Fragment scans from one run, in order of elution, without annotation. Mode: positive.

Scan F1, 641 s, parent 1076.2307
87.0448; 126 | 148.0506; 25 | 174.9783; 25 | 203.1285; 45 | 215.1465; 25 | 279.1841; 24 | 359.2212; 22 | 389.2630; 22 | 679.4524; 29 | 705.4597; 25 | 857.6108; 23 | 995.6828; 40 | 1024.2128; 29 | 1047.7169; 105 | 1048.2410; 132 | 1048.7285; 50 | 1049.2266; 27 | 1052.7130; 61 | 1053.2206; 71 | 1053.7201; 48 | 1072.7743; 38 | 1072.9991; 29 | 1073.2446; 135 | 1073.7531; 128 | 1073.9110; 23 | 1074.2571; 111 | 1074.6799; 36 | 1076.2338; 1000

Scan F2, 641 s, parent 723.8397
81.0317; 165 | 87.0433; 340 | 101.0931; 115 | 115.0739; 117 | 117.0898; 150 | 200.1210; 115 | 215.1457; 171 | 258.1617; 113 | 283.2618; 1000 | 284.2694; 213 | 315.2084; 144 | 327.2000; 111 | 383.2640; 140 | 495.3314; 125 | 685.4411; 560 | 686.4448; 228 | 706.1501; 221 | 706.4749; 238 | 706.8167; 161 | 720.4874; 177 | 720.5609; 203 | 720.6280; 497 | 721.5176; 194 | 721.5626; 294 | 721.5931; 238 | 721.6454; 315

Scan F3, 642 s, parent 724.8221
81.0285; 39 | 87.0435; 225 | 99.0804; 35 | 117.0905; 109 | 200.1245; 42 | 273.1874; 49 | 284.2618; 40 | 429.2808; 37 | 663.4641; 42 | 685.4370; 150 | 686.4340; 63 | 706.1483; 127 | 706.4842; 237 | 706.8194; 108 | 707.1511; 49 | 721.5181; 55 | 721.5674; 89 | 721.6401; 103 | 722.5283; 54 | 722.5864; 110 | 722.6305; 71 | 723.1701; 206 | 724.8182; 1000

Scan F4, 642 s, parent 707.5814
99.0794; 151 | 157.1226; 102 | 247.8284; 99 | 267.1756; 96 | 305.8727; 91 | 306.2154; 73 | 365.1341; 369 | 389.2466; 80 | 409.2702; 98 | 438.2876; 200 | 447.2953; 117 | 467.3105; 85 | 496.8322; 79 | 505.3296; 75 | 563.3806; 127 | 621.4226; 163 | 641.5081; 68 | 679.4601; 108 | 699.4825; 95 | 704.4957; 250 | 704.8287; 183 | 704.9774; 83 | 705.1699; 153 | 705.4709; 150 | 705.5591; 108 | 705.8135; 105 | 706.0237; 80 | 707.5829; 1000

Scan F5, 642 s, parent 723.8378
81.0319; 182 | 87.0443; 170 | 99.0818; 234 | 200.1242; 174 | 283.2627; 1000 | 284.2702; 271 | 467.2968; 132 | 503.3291; 110 | 685.4244; 210 | 686.4376; 263 | 706.1487; 239 | 706.4956; 161 | 720.6321; 375 | 721.5270; 160 | 721.5807; 251 | 721.6390; 301 | 721.8068; 124 | 723.8426; 464

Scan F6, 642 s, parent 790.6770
87.0420; 122 | 99.0804; 88 | 117.0936; 101 | 187.0388; 308 | 258.1435; 62 | 283.2613; 71 | 309.2799; 1000 | 310.2845; 144 | 332.2437; 67 | 445.2314; 59 | 447.2922; 70 | 496.8407; 81 | 511.2853; 67 | 622.4130; 73 | 679.4551; 77 | 690.4734; 68 | 723.5951; 111 | 737.5056; 70 | 747.4718; 62 | 786.5490; 319 | 787.0280; 119 | 787.5514; 192 | 787.6104; 240 | 787.6675; 79 | 788.0524; 108 | 788.5234; 68 | 788.6021; 195 | 790.6731; 556

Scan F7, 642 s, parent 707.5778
81.0306; 65 | 99.0796; 80 | 186.1227; 69 | 248.1619; 63 | 267.1769; 80 | 286.8614; 56 | 305.8713; 63 | 306.2057; 61 | 325.2212; 85 | 344.8997; 70 | 365.1328; 319 | 389.2517; 56 | 409.2673; 63 | 438.7890; 56 | 447.2956; 105 | 467.3065; 106 | 467.8072; 70 | 496.3359; 83 | 554.3668; 56 | 621.4174; 67 | 679.4592; 61 | 704.4948; 139 | 704.8347; 247 | 705.1716; 98 | 705.4902; 116 | 705.5609; 62 | 705.8060; 81 | 707.5779; 1000

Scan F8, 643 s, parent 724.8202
87.0420; 114 | 88.0477; 56 | 99.0805; 61 | 200.1217; 104 | 283.2638; 71 | 284.2659; 69 | 389.2541; 104 | 441.2926; 42 | 469.3431; 103 | 621.4194; 44 | 685.4349; 149 | 686.4355; 71 | 706.1556; 48 | 706.4750; 71 | 706.5093; 65 | 721.5096; 62 | 721.5605; 68 | 721.6368; 129 | 722.5283; 47 | 722.5604; 58 | 723.1652; 238 | 724.8195; 1000

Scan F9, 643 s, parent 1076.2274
87.0417; 80 | 115.0745; 28 | 185.1243; 21 | 203.1285; 41 | 206.1393; 21 | 261.1742; 19 | 443.7782; 17 | 476.2977; 17 | 544.8522; 19 | 677.4553; 19 | 853.5977; 23 | 911.2667; 18 | 1032.6918; 19 | 1047.7222; 62 | 1048.2251; 59 | 1048.7229; 22 | 1052.7251; 53 | 1053.2532; 42 | 1053.7255; 42 | 1054.4333; 28 | 1054.7134; 32 | 1072.7355; 18 | 1073.2422; 135 | 1073.3717; 18 | 1073.7594; 211 | 1073.8322; 44 | 1074.2568; 133 | 1076.2294; 1000

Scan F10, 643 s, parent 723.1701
81.0314; 105 | 87.0448; 147 | 175.1368; 119 | 267.1784; 89 | 283.2633; 1000 | 387.2312; 147 | 418.7878; 86 | 441.2968; 116 | 447.2958; 105 | 469.3544; 95 | 679.4680; 92 | 685.4355; 299 | 686.4382; 81 | 706.1428; 110 | 706.4780; 154 | 719.5591; 122 | 719.5996; 125 | 720.0047; 84 | 720.6333; 489 | 721.3365; 81 | 721.5193; 289 | 721.5803; 186 | 721.6263; 177 | 723.1603; 226

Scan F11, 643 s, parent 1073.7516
87.0418; 309 | 115.0744; 141 | 117.0907; 357 | 200.1153; 96 | 237.1416; 100 | 244.1688; 113 | 388.2070; 109 | 399.2589; 132 | 447.3170; 109 | 533.3087; 174 | 622.4277; 116 | 647.4178; 119 | 784.4041; 103 | 795.5651; 151 | 866.6807; 93 | 997.3060; 100 | 1032.2141; 90 | 1047.6998; 90 | 1052.7021; 135 | 1053.2267; 550 | 1053.7313; 109 | 1069.1960; 125 | 1069.2404; 119 | 1070.2570; 96 | 1070.6932; 148 | 1070.7457; 141 | 1071.2836; 103 | 1073.7472; 1000

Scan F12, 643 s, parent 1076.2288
87.0430; 50 | 115.0658; 19 | 157.1051; 19 | 262.1807; 19 | 417.2393; 22 | 543.4115; 31 | 679.4766; 20 | 795.5392; 27 | 1023.6949; 20 | 1047.7216; 83 | 1048.2214; 37 | 1048.7473; 43 | 1050.8337; 23 | 1052.7198; 49 | 1053.2297; 73 | 1053.6339; 25 | 1053.7247; 62 | 1071.7676; 33 | 1072.0985; 21 | 1072.2640; 27 | 1073.1295; 43 | 1073.2521; 205 | 1073.7428; 343 | 1074.1505; 24 | 1074.2661; 248 | 1074.4720; 25 | 1074.6268; 20 | 1076.2274; 1000

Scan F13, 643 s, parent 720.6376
87.0446; 267 | 99.0813; 136 | 175.1305; 86 | 258.1667; 64 | 267.1751; 77 | 283.2634; 1000 | 284.2652; 112 | 305.8690; 145 | 316.2035; 63 | 319.2175; 88 | 351.2179; 77 | 409.2658; 81 | 438.2969; 61 | 467.3131; 123 | 525.3409; 69 | 679.4556; 113 | 706.0660; 67 | 717.5643; 111 | 718.1831; 64 | 718.4606; 75 | 718.4931; 83 | 718.5991; 253 | 720.6340; 535

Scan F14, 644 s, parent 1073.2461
87.0442; 453 | 117.0883; 187 | 203.1214; 218 | 221.1378; 209 | 255.1559; 142 | 271.1479; 133 | 320.2429; 138 | 341.1926; 133 | 371.2343; 213 | 446.2928; 178 | 473.2934; 133 | 545.3572; 249 | 563.3946; 142 | 573.3687; 164 | 766.4902; 142 | 822.9476; 129 | 867.6801; 164 | 911.6365; 258 | 1052.7295; 458 | 1053.1704; 200 | 1053.2385; 187 | 1053.7213; 329 | 1054.2153; 142 | 1054.6122; 147 | 1065.9789; 129 | 1069.7498; 240 | 1070.7814; 365 | 1073.2400; 1000

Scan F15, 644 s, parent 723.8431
81.0340; 87 | 87.0427; 145 | 157.1211; 156 | 175.1315; 99 | 233.1722; 118 | 283.2646; 1000 | 284.2696; 290 | 286.8577; 107 | 325.2094; 86 | 437.3011; 126 | 441.3045; 128 | 496.3368; 89 | 563.3745; 93 | 583.4026; 89 | 685.4299; 307 | 686.4326; 122 | 720.6296; 311 | 721.5161; 131 | 721.5776; 271 | 721.6330; 230 | 721.8387; 150 | 723.8360; 183

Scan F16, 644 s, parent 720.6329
87.0438; 204 | 117.0887; 118 | 157.1190; 144 | 200.1242; 134 | 247.1636; 104 | 273.1855; 107 | 283.2634; 1000 | 284.2650; 267 | 345.2391; 151 | 371.2420; 107 | 389.2552; 160 | 438.3021; 172 | 438.7679; 115 | 439.2975; 91 | 445.2740; 107 | 505.3442; 144 | 553.8607; 94 | 554.3702; 112 | 561.3615; 92 | 677.4512; 95 | 685.4355; 112 | 717.5363; 124 | 718.5384; 133 | 718.5980; 628 | 720.6379; 544

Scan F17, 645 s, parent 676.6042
87.0418; 56 | 135.1011; 44 | 150.8250; 53 | 232.9063; 92 | 247.8260; 50 | 264.1687; 44 | 283.2631; 569 | 284.2632; 160 | 319.1883; 129 | 322.2087; 51 | 337.1035; 410 | 338.0740; 50 | 338.0966; 53 | 361.2415; 92 | 365.1367; 1000 | 366.1351; 146 | 383.1489; 51 | 434.9439; 53 | 527.3627; 67 | 573.3898; 57 | 604.8022; 45 | 611.3920; 47 | 629.4636; 60 | 663.4390; 45 | 673.5291; 101 | 674.1585; 56 | 674.4882; 63 | 674.5607; 72

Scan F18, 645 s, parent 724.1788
81.0316; 97 | 87.0438; 269 | 99.0820; 118 | 117.0881; 157 | 175.1326; 123 | 247.8324; 108 | 283.2622; 1000 | 284.2697; 165 | 291.2225; 101 | 331.2141; 105 | 437.3020; 132 | 447.2952; 141 | 516.3538; 100 | 621.4214; 116 | 685.4359; 326 | 720.6398; 268 | 721.5112; 166 | 721.5864; 445 | 721.6484; 169 | 722.5219; 104 | 722.5912; 112 | 722.6536; 119 | 724.1788; 278

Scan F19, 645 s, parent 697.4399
101.0729; 99 | 147.1292; 120 | 233.0772; 1000 | 234.8422; 123 | 255.0512; 111 | 258.1662; 115 | 277.2193; 84 | 309.2840; 238 | 322.1593; 91 | 360.2534; 91 | 389.2289; 115 | 409.7677; 108 | 438.2785; 87 | 496.3138; 103 | 621.4247; 99 | 629.4509; 899 | 630.4556; 683 | 641.4459; 89 | 678.6107; 103 | 680.4822; 91 | 693.5005; 94 | 693.5611; 137 | 694.5496; 142 | 694.9727; 111 | 695.2261; 192 | 695.4931; 197 | 695.5709; 315 | 697.4456; 637

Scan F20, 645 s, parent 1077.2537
87.0452; 97 | 102.1047; 21 | 117.0925; 22 | 313.2006; 30 | 389.2599; 35 | 447.3080; 24 | 737.4996; 26 | 838.0863; 21 | 995.6973; 35 | 1027.7396; 26 | 1052.7183; 29 | 1053.2146; 59 | 1053.7303; 41 | 1065.7306; 21 | 1073.1274; 20 | 1073.2466; 76 | 1073.7516; 56 | 1073.7883; 59 | 1074.1584; 22 | 1074.2413; 101 | 1074.2847; 99 | 1074.6932; 21 | 1074.7719; 86 | 1075.0590; 22 | 1075.2819; 149 | 1075.5710; 24 | 1075.7305; 605 | 1077.2474; 1000

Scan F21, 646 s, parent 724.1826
87.0440; 296 | 99.0796; 175 | 200.1249; 144 | 244.1638; 171 | 267.1772; 178 | 283.2643; 1000 | 284.2645; 251 | 353.9081; 144 | 383.2724; 164 | 437.2978; 197 | 467.3077; 239 | 563.3929; 140 | 679.4641; 183 | 685.4419; 517 | 686.4467; 240 | 720.6338; 216 | 721.4833; 202 | 721.5291; 156 | 721.5714; 220 | 721.6403; 343 | 722.5155; 213 | 724.1777; 498

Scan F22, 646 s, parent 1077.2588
87.0439; 59 | 117.0920; 32 | 203.1340; 24 | 255.1604; 20 | 417.2390; 20 | 621.4499; 25 | 679.4709; 34 | 737.4996; 25 | 795.5580; 22 | 851.5721; 24 | 853.5715; 27 | 969.5915; 23 | 969.6743; 42 | 1023.7029; 23 | 1047.7122; 28 | 1052.7145; 53 | 1053.2106; 39 | 1054.2224; 27 | 1054.7094; 21 | 1073.2451; 34 | 1073.7622; 102 | 1074.2622; 103 | 1074.7698; 126 | 1075.1160; 24 | 1075.1785; 26 | 1075.2878; 86 | 1075.7349; 667 | 1077.2494; 1000

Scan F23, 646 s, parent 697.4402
87.0452; 151 | 161.1348; 144 | 197.1357; 154 | 229.1396; 201 | 233.0768; 742 | 234.0782; 144 | 285.1793; 128 | 305.1713; 138 | 313.1831; 124 | 345.2112; 128 | 357.1943; 121 | 359.2293; 138 | 369.7648; 148 | 373.2208; 124 | 385.2495; 148 | 387.2010; 151 | 389.2432; 211 | 397.3782; 195 | 447.3020; 185 | 629.4510; 1000 | 630.4601; 419 | 631.4651; 164 | 693.5585; 329 | 694.5736; 181 | 695.4849; 121 | 695.5547; 144 | 695.5943; 235 | 697.4440; 957

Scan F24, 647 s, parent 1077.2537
81.0311; 19 | 87.0450; 28 | 117.0884; 28 | 203.1293; 16 | 223.1079; 14 | 331.2104; 15 | 487.3339; 14 | 563.3762; 21 | 680.4701; 24 | 737.5008; 14 | 853.5906; 14 | 911.6388; 23 | 912.6382; 23 | 971.6789; 15 | 1028.7238; 13 | 1030.7164; 17 | 1053.2388; 25 | 1072.6775; 16 | 1073.2418; 41 | 1073.3966; 24 | 1073.7583; 46 | 1074.2603; 111 | 1074.7642; 94 | 1074.9099; 13 | 1075.2831; 61 | 1075.3717; 23 | 1075.7239; 320 | 1077.2506; 1000

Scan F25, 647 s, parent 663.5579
101.0699; 29 | 117.0910; 15 | 124.0841; 22 | 175.1448; 17 | 233.0751; 16 | 311.2328; 15 | 319.1833; 25 | 362.9354; 16 | 460.2902; 16 | 463.3547; 25 | 494.9172; 21 | 497.0285; 15 | 507.8483; 32 | 515.4495; 27 | 527.5262; 19 | 551.3186; 21 | 562.3071; 15 | 622.9744; 15 | 629.4447; 20 | 631.5596; 15 | 660.4734; 27 | 661.3633; 25 | 661.4539; 58 | 661.5413; 80 | 661.7867; 22 | 661.9425; 16 | 661.9948; 17 | 663.5538; 1000

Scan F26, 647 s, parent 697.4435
77.0604; 106 | 85.0997; 100 | 99.0860; 184 | 115.0773; 116 | 166.1692; 103 | 233.0755; 1000 | 233.1745; 203 | 234.0703; 181 | 285.1807; 131 | 307.1107; 103 | 309.2802; 275 | 325.2191; 162 | 385.2338; 122 | 397.3854; 122 | 409.2644; 106 | 409.7743; 116 | 413.2677; 131 | 415.2819; 100 | 563.3623; 125 | 629.4474; 644 | 630.4578; 291 | 648.7686; 119 | 679.4753; 125 | 694.4581; 159 | 694.5734; 250 | 695.4780; 231 | 695.5720; 203 | 697.4412; 556

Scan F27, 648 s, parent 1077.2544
87.0433; 21 | 99.0815; 15 | 101.0963; 22 | 117.0886; 12 | 206.1364; 12 | 233.1745; 16 | 505.3415; 13 | 622.4166; 12 | 679.4495; 16 | 737.4904; 13 | 795.4965; 12 | 853.5721; 14 | 909.6305; 14 | 911.6263; 13 | 970.6919; 15 | 1052.7181; 16 | 1053.2466; 21 | 1053.7142; 17 | 1073.2374; 51 | 1073.7502; 108 | 1074.2770; 169 | 1074.7677; 163 | 1075.2833; 94 | 1075.4519; 17 | 1075.5282; 14 | 1075.6145; 15 | 1075.7231; 281 | 1077.2528; 1000

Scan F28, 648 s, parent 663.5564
162.9115; 26 | 189.0540; 22 | 203.1304; 49 | 226.9500; 19 | 233.0759; 26 | 233.1183; 20 | 258.1679; 23 | 283.2718; 31 | 299.1593; 22 | 309.2486; 22 | 311.2902; 47 | 350.3425; 24 | 353.2468; 42 | 381.2951; 26 | 406.9178; 19 | 434.1217; 19 | 495.2585; 27 | 625.0206; 19 | 630.4022; 19 | 658.5748; 20 | 660.5261; 83 | 661.3765; 30 | 661.4640; 62 | 661.5299; 74 | 661.7935; 27 | 661.9261; 19 | 661.9550; 19 | 663.5566; 1000

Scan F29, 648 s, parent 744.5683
87.0429; 68 | 90.9754; 87 | 109.0878; 60 | 309.2774; 532 | 310.2843; 156 | 397.3672; 62 | 401.2390; 125 | 402.2249; 100 | 403.2478; 71 | 563.3268; 59 | 676.5842; 1000 | 677.5850; 325 | 678.5900; 305 | 698.5576; 129 | 699.5641; 59 | 700.5987; 81 | 724.8242; 132 | 725.1451; 78 | 725.5038; 70 | 725.8317; 214 | 726.1614; 132 | 740.5761; 173 | 741.4910; 136 | 741.5702; 314 | 741.9988; 67 | 742.5842; 205 | 742.8529; 59 | 744.5682; 286

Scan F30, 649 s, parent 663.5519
108.0763; 23 | 119.0890; 35 | 191.1000; 20 | 252.0501; 18 | 287.1769; 28 | 295.8540; 32 | 299.3103; 19 | 319.1808; 23 | 319.2019; 25 | 320.1986; 44 | 325.1989; 32 | 327.0807; 30 | 337.1175; 32 | 381.2797; 19 | 382.2812; 22 | 433.2950; 19 | 533.2556; 20 | 552.3929; 26 | 557.9642; 22 | 622.7540; 33 | 660.5340; 87 | 660.6172; 23 | 661.4655; 132 | 661.5277; 167 | 661.5941; 27 | 661.7313; 36 | 661.8964; 20 | 663.5534; 1000

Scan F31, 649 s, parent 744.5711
81.0305; 40 | 101.0725; 73 | 309.2813; 342 | 335.2250; 41 | 350.2119; 40 | 397.3875; 49 | 401.2281; 118 | 429.2910; 48 | 438.3060; 40 | 446.2950; 46 | 447.3836; 46 | 455.3200; 72 | 676.4678; 65 | 676.5883; 1000 | 677.5886; 461 | 678.6002; 138 | 692.5914; 41 | 699.5647; 56 | 725.4923; 117 | 725.8323; 179 | 726.1630; 85 | 740.5931; 76 | 741.4732; 50 | 741.5853; 211 | 742.4976; 104 | 742.5556; 146 | 742.6177; 79 | 744.5706; 181

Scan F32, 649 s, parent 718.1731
99.0797; 371 | 117.0926; 792 | 137.1082; 183 | 157.1216; 212 | 175.1302; 284 | 186.1307; 217 | 215.1464; 246 | 244.1662; 533 | 247.8287; 293 | 267.1785; 302 | 283.2632; 1000 | 305.8646; 186 | 325.2174; 212 | 371.2376; 188 | 380.2486; 229 | 389.2489; 197 | 400.2663; 186 | 410.2720; 214 | 437.2973; 244 | 496.3215; 362 | 507.3401; 168 | 526.3619; 313 | 554.3688; 200 | 563.3830; 209 | 715.4836; 281 | 715.5495; 522 | 715.6036; 183 | 715.8144; 241

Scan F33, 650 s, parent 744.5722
90.9763; 54 | 175.1439; 76 | 305.2094; 44 | 309.2804; 340 | 310.2841; 157 | 335.2189; 67 | 354.2426; 46 | 401.2328; 87 | 456.3127; 67 | 457.3222; 54 | 676.5880; 1000 | 677.5913; 569 | 678.5921; 125 | 725.1532; 68 | 725.5002; 202 | 725.8350; 357 | 726.1832; 65 | 726.4357; 60 | 726.5162; 97 | 737.1105; 45 | 740.5917; 171 | 741.4969; 75 | 741.5693; 218 | 741.6433; 58 | 742.4586; 54 | 742.5305; 77 | 742.5847; 93 | 742.8474; 51

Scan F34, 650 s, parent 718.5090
99.0796; 486 | 101.0965; 292 | 117.0906; 549 | 233.1669; 257 | 247.8309; 442 | 267.1824; 257 | 283.2628; 1000 | 284.2666; 235 | 305.8775; 241 | 313.2052; 232 | 322.2149; 213 | 331.2229; 245 | 380.2522; 320 | 389.2543; 392 | 409.2632; 743 | 437.3034; 351 | 438.2975; 326 | 447.2984; 439 | 467.3083; 909 | 496.3368; 292 | 496.8278; 223 | 505.3315; 357 | 563.3936; 263 | 621.4201; 376 | 679.4561; 304 | 715.5485; 404 | 716.5488; 273 | 716.5829; 282

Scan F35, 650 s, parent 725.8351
99.0792; 17 | 117.0930; 22 | 157.1211; 22 | 175.1331; 24 | 186.1249; 16 | 215.1446; 16 | 247.8295; 25 | 325.2203; 28 | 344.9091; 18 | 363.9172; 20 | 389.2487; 25 | 438.2906; 20 | 447.3005; 27 | 467.3102; 25 | 467.8107; 17 | 496.3280; 14 | 496.8343; 18 | 505.3345; 18 | 583.3987; 22 | 621.4209; 15 | 679.4625; 29 | 685.4326; 23 | 718.5084; 16 | 723.5773; 16 | 723.8475; 61 | 724.1801; 100 | 725.8350; 1000

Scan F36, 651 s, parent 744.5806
133.0860; 76 | 175.1308; 73 | 193.1237; 82 | 309.2794; 594 | 310.2845; 131 | 401.2261; 73 | 415.2440; 80 | 456.3158; 90 | 457.3244; 66 | 617.3887; 66 | 676.5054; 69 | 676.5876; 1000 | 677.5921; 438 | 678.5914; 138 | 698.5919; 85 | 725.4954; 353 | 725.8276; 406 | 726.1703; 183 | 726.8358; 90 | 741.5258; 193 | 741.5829; 186 | 741.9714; 74 | 742.0362; 71 | 742.4058; 67 | 742.5594; 142 | 742.6105; 223 | 742.8571; 76 | 744.5817; 307

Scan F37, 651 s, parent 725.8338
87.0453; 17 | 99.0813; 20 | 117.0911; 32 | 186.1238; 18 | 215.1449; 15 | 247.8285; 14 | 267.1769; 31 | 305.8740; 31 | 325.2195; 22 | 344.9006; 20 | 363.9129; 17 | 364.2569; 15 | 380.2453; 16 | 438.2910; 32 | 438.7912; 16 | 447.2944; 20 | 467.3114; 17 | 467.8123; 17 | 496.3267; 27 | 505.3330; 30 | 563.3773; 22 | 583.3971; 18 | 621.4168; 26 | 679.4637; 23 | 685.4350; 19 | 723.8469; 71 | 724.1805; 79 | 725.8345; 1000

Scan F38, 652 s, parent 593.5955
89.0576; 43 | 156.0847; 43 | 166.9457; 45 | 170.0921; 43 | 263.1953; 55 | 264.2681; 43 | 281.1396; 49 | 286.0409; 45 | 309.2469; 53 | 309.3252; 182 | 310.3112; 1000 | 311.3131; 312 | 327.3376; 210 | 328.3264; 90 | 331.2143; 35 | 338.3449; 41 | 529.2839; 49 | 536.0161; 41 | 547.4057; 43 | 551.0073; 41 | 559.3759; 45 | 573.8940; 80 | 588.3084; 47 | 590.0659; 43 | 590.3870; 90 | 590.5664; 47 | 591.4890; 61 | 593.6004; 673

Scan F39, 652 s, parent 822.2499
87.0411; 341 | 101.0716; 302 | 117.0920; 410 | 215.1438; 239 | 247.8304; 327 | 251.1890; 249 | 297.2783; 302 | 438.2868; 449 | 447.2925; 259 | 487.3207; 307 | 496.3356; 497 | 683.5071; 259 | 728.5045; 249 | 737.5047; 371 | 795.5366; 278 | 803.2521; 444 | 818.0745; 312 | 818.5904; 390 | 818.6695; 302 | 818.8187; 307 | 819.3971; 234 | 819.5852; 532 | 819.6234; 468 | 820.2465; 288 | 820.5740; 1000

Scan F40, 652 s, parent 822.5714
117.0915; 73 | 175.1354; 54 | 215.1457; 41 | 309.2766; 39 | 351.2112; 36 | 370.2618; 40 | 438.2880; 103 | 447.2961; 48 | 467.3033; 60 | 496.3313; 48 | 554.8739; 51 | 583.3841; 57 | 612.9221; 36 | 641.4513; 39 | 677.4341; 48 | 737.5034; 73 | 738.5604; 36 | 798.0468; 35 | 802.8849; 51 | 818.6400; 66 | 819.5281; 48 | 819.6136; 42 | 819.8951; 38 | 820.2356; 65 | 820.5673; 192 | 820.9254; 138 | 821.0475; 74 | 822.5733; 1000

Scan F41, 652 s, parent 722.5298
81.0318; 518 | 117.0913; 612 | 157.1232; 502 | 175.1350; 419 | 186.1244; 359 | 215.1461; 375 | 233.1752; 408 | 247.8327; 368 | 273.1895; 475 | 283.2638; 845 | 305.8727; 408 | 325.2189; 625 | 364.2507; 352 | 389.2522; 735 | 409.2636; 585 | 438.2828; 522 | 438.7906; 599 | 496.3323; 1000 | 505.3373; 381 | 525.3539; 458 | 525.8550; 395 | 554.3715; 451 | 563.3803; 688 | 583.8975; 356 | 603.4129; 343 | 621.4185; 843 | 679.4554; 437 | 720.6298; 590

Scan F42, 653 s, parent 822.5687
157.1246; 34 | 175.1315; 44 | 337.1223; 40 | 371.2474; 35 | 438.2853; 32 | 467.3134; 72 | 467.8056; 32 | 496.8167; 36 | 505.3403; 34 | 513.3520; 39 | 553.3622; 32 | 583.3409; 32 | 583.4017; 43 | 641.9421; 35 | 679.4570; 37 | 680.4617; 42 | 737.5046; 54 | 795.5510; 68 | 803.2233; 41 | 818.6367; 43 | 819.0206; 37 | 819.6171; 41 | 819.6370; 49 | 820.5112; 39 | 820.5788; 191 | 820.9277; 221 | 821.0493; 53 | 822.5704; 1000

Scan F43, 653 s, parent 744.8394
87.0408; 150 | 113.1341; 94 | 309.2786; 464 | 310.2823; 194 | 327.2263; 130 | 335.2197; 137 | 387.2419; 103 | 563.3987; 90 | 609.5006; 130 | 676.5809; 402 | 677.5786; 205 | 725.3054; 100 | 725.4307; 98 | 725.4946; 421 | 725.8372; 1000 | 726.1649; 462 | 726.4933; 397 | 726.8217; 96 | 728.8179; 113 | 741.5142; 252 | 741.5634; 274 | 741.6044; 175 | 741.8458; 109 | 742.5277; 271 | 742.6165; 92 | 742.8531; 103 | 743.1870; 107 | 744.8353; 976

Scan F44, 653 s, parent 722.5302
81.0303; 632 | 99.0801; 650 | 117.0908; 501 | 175.1302; 419 | 233.1739; 424 | 244.1639; 463 | 267.1773; 643 | 273.1876; 406 | 283.2639; 494 | 302.2065; 524 | 305.8737; 573 | 325.2211; 709 | 331.2186; 447 | 389.2476; 687 | 409.2683; 995 | 438.2928; 658 | 447.2957; 802 | 467.3092; 666 | 496.3327; 565 | 496.8345; 468 | 505.3378; 561 | 554.3761; 565 | 554.8762; 555 | 563.3773; 1000 | 621.4181; 602 | 679.4611; 720 | 680.4636; 489 | 720.6322; 419

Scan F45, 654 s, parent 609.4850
89.0582; 36 | 90.9780; 55 | 142.9410; 63 | 164.9211; 195 | 177.1068; 30 | 182.9291; 33 | 200.1205; 44 | 210.9299; 42 | 263.0007; 33 | 264.2734; 30 | 267.1702; 30 | 301.1461; 45 | 327.0551; 46 | 327.1814; 45 | 327.2278; 469 | 327.3667; 41 | 328.2325; 191 | 329.2560; 31 | 337.0830; 36 | 342.2189; 40 | 359.9917; 36 | 391.9579; 40 | 539.2770; 41 | 557.3252; 34 | 601.4323; 31 | 606.5913; 34 | 607.5231; 30 | 609.4871; 1000

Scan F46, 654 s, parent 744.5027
87.0453; 175 | 101.0685; 63 | 157.1288; 91 | 309.2794; 363 | 310.2870; 75 | 327.2290; 123 | 401.2398; 64 | 429.3028; 63 | 456.3255; 60 | 609.4927; 82 | 619.3940; 74 | 676.5903; 146 | 725.5076; 483 | 725.8389; 495 | 725.9246; 55 | 726.1760; 211 | 726.5114; 221 | 726.8560; 60 | 728.8280; 78 | 741.5361; 141 | 741.6281; 107 | 742.5117; 226 | 742.5629; 141 | 742.8502; 156 | 744.5037; 1000

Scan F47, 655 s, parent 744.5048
81.0301; 103 | 87.0439; 195 | 200.1217; 137 | 229.1295; 67 | 257.1571; 89 | 309.2167; 54 | 309.2802; 430 | 327.2294; 61 | 463.3196; 78 | 555.4734; 58 | 568.3785; 58 | 609.4898; 72 | 676.5928; 110 | 677.4419; 71 | 677.5060; 58 | 725.4954; 539 | 725.8340; 525 | 726.1623; 493 | 726.4995; 67 | 730.5135; 67 | 737.5098; 122 | 740.4933; 65 | 740.5991; 62 | 741.5578; 317 | 742.5136; 258 | 742.8462; 294 | 744.5024; 1000

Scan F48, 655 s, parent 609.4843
101.0746; 68 | 142.9384; 153 | 158.9489; 92 | 164.9207; 360 | 175.1323; 75 | 200.1259; 78 | 209.1864; 63 | 221.0556; 61 | 243.9059; 54 | 258.1597; 73 | 264.2710; 51 | 284.2736; 61 | 306.0703; 71 | 327.2285; 1000 | 328.1764; 58 | 328.2296; 316 | 364.9864; 54 | 419.2651; 51 | 436.9931; 51 | 519.2863; 58 | 542.4675; 75 | 588.8992; 75 | 605.4224; 54 | 606.3782; 66 | 606.4240; 112 | 607.3239; 109 | 607.3760; 78 | 609.4876; 993

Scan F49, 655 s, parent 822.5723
99.0817; 55 | 101.0725; 37 | 117.0896; 51 | 363.9152; 44 | 409.2747; 28 | 438.2933; 37 | 438.7969; 30 | 467.3198; 37 | 496.8399; 54 | 554.8688; 32 | 563.3755; 40 | 565.4258; 34 | 582.8782; 28 | 583.3843; 44 | 641.9427; 29 | 738.5092; 30 | 739.5216; 38 | 795.5477; 35 | 815.5851; 29 | 819.6234; 54 | 819.8934; 37 | 820.2385; 36 | 820.5949; 160 | 820.6696; 34 | 820.8571; 40 | 820.9136; 214 | 821.0474; 34 | 822.5731; 1000

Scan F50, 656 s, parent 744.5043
87.0444; 97 | 203.1268; 37 | 227.8189; 40 | 232.9048; 51 | 258.1640; 47 | 261.1703; 40 | 301.2044; 37 | 309.2814; 224 | 310.2821; 48 | 332.9086; 37 | 395.0569; 44 | 397.3829; 42 | 609.4774; 69 | 676.6247; 41 | 701.4841; 37 | 725.4989; 167 | 725.8306; 241 | 726.1659; 211 | 726.5117; 115 | 741.5062; 66 | 741.5648; 91 | 741.5979; 120 | 742.5204; 169 | 742.8437; 177 | 744.5014; 1000

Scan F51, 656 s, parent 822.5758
101.0671; 30 | 101.0970; 31 | 157.1266; 28 | 186.1243; 45 | 215.1421; 31 | 291.2191; 37 | 297.2849; 28 | 306.2097; 30 | 363.9123; 33 | 421.9532; 38 | 438.2905; 34 | 447.2826; 40 | 554.8954; 31 | 563.3877; 45 | 565.4230; 32 | 583.9081; 30 | 621.4225; 34 | 767.6624; 30 | 818.5657; 30 | 819.6277; 73 | 820.5762; 247 | 820.9263; 235 | 821.0169; 30 | 821.0541; 30 | 822.5737; 1000

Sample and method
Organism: Homo sapiens
Mass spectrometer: maXis
Study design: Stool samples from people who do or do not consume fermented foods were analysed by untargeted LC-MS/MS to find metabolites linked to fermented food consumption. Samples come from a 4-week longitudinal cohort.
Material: feces
Title: Danone fermentation study
Accession: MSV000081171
